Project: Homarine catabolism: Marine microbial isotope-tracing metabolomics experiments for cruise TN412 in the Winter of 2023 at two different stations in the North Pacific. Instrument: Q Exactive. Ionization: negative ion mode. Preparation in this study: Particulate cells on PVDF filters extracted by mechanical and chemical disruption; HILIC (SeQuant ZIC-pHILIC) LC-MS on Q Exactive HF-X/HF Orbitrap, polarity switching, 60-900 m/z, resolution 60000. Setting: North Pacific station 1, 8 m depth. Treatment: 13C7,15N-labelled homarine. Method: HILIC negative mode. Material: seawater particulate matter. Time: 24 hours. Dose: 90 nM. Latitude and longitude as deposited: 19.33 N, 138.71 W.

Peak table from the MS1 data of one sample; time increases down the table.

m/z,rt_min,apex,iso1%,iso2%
61.010,6.96,4.6e4,-,-
116.959,6.98,1.2e5,-,-
172.121,6.98,5.1e4,-,-
80.011,6.98,4.6e4,-,-
164.071,6.98,4.3e4,-,-
146.965,6.99,4.2e4,-,-
178.073,7.02,5.7e4,-,-
226.073,7.02,5.7e4,-,-
215.009,7.02,5.1e4,-,-
96.019,7.02,4.9e4,-,-
337.906,7.06,6.8e4,-,-
124.059,7.07,4.2e4,-,-
115.014,7.09,4.6e4,-,-
61.011,7.09,4.4e4,-,-
160.087,7.09,4.4e4,-,-
61.017,7.10,1.9e5,-,-
61.002,7.10,1.5e5,-,-
206.046,7.18,5.5e4,-,-
252.100,7.19,6.0e4,-,-
146.965,7.19,4.4e4,-,-
79.956,7.21,9.4e4,-,-
121.028,7.24,4.9e4,-,-
98.024,7.26,2.0e5,-,-
61.002,7.26,1.3e5,-,-
251.105,7.26,7.2e4,-,-
187.098,7.26,7.1e4,-,-
124.059,7.26,7.0e4,-,-
108.032,7.26,6.4e4,-,-
123.030,7.26,6.0e4,-,-
135.019,7.26,5.0e4,-,-
97.003,7.26,4.7e4,-,-
101.035,7.26,4.2e4,-,-
126.066,7.27,4.5e4,-,-
115.014,7.29,4.7e4,-,-
165.041,7.30,5.7e4,-,-
269.116,7.32,4.7e4,-,-
148.070,7.33,5.0e4,-,-
66.017,7.33,4.6e4,-,-
143.082,7.33,4.2e4,-,-
184.007,7.35,5.0e4,-,-
73.016,7.36,8.2e4,-,-
154.946,7.36,4.6e4,-,-
160.949,7.38,4.3e4,-,-
80.916,7.38,4.3e4,-,-
103.998,7.39,4.5e4,-,-
61.017,7.41,1.7e5,-,-
179.093,7.41,4.3e4,-,-
115.039,7.41,4.3e4,-,-
169.098,7.42,1.6e5,-,-
120.043,7.44,4.7e4,-,-
61.017,7.46,3.1e5,-,-
156.939,7.46,4.6e4,-,-
239.140,7.49,6.9e4,-,-
61.011,7.49,4.8e4,-,-
121.028,7.50,7.5e4,-,-
220.084,7.50,4.2e4,-,-
151.070,7.55,4.9e4,-,-
252.100,7.55,4.7e4,-,-
215.009,7.55,4.4e4,-,-
107.024,7.56,4.0e5,-,-
137.035,7.56,1.9e5,-,-
200.057,7.56,9.6e4,-,-
185.046,7.56,6.2e4,-,-
176.046,7.56,6.2e4,-,-
148.070,7.56,6.1e4,-,-
137.054,7.56,5.8e4,-,-
160.070,7.56,5.3e4,-,-
100.003,7.56,5.1e4,-,-
141.030,7.56,4.9e4,-,-
179.093,7.56,4.6e4,-,-
167.057,7.59,1.6e5,-,-
140.985,7.59,5.6e4,-,-
68.024,7.59,4.4e4,-,-
224.094,7.61,6.6e4,-,-
267.100,7.61,4.2e4,-,-
215.093,7.63,7.0e4,-,-
108.044,7.63,4.6e4,-,-
78.918,7.63,4.6e4,-,-
189.089,7.63,4.3e4,-,-
103.998,7.66,5.4e4,-,-
110.071,7.66,5.0e4,-,-
130.086,7.67,7.5e4,-,-
126.030,7.69,5.5e4,-,-
239.140,7.69,4.6e4,-,-
217.084,7.70,4.5e4,-,-
61.017,7.72,1.2e5,-,-
170.046,7.73,5.2e4,-,-
164.065,7.73,5.0e4,-,-
177.041,7.73,5.0e4,-,-
83.032,7.73,4.6e4,-,-
61.027,7.75,7.3e4,-,-
226.073,7.75,4.4e4,-,-
212.132,7.76,4.3e4,-,-
101.035,7.78,4.8e4,-,-
135.038,7.78,4.7e4,-,-
76.003,7.80,9.7e4,-,-
126.066,7.80,4.7e4,-,-
165.041,7.80,4.6e4,-,-
137.940,7.80,4.3e4,-,-
141.030,7.80,4.3e4,-,-
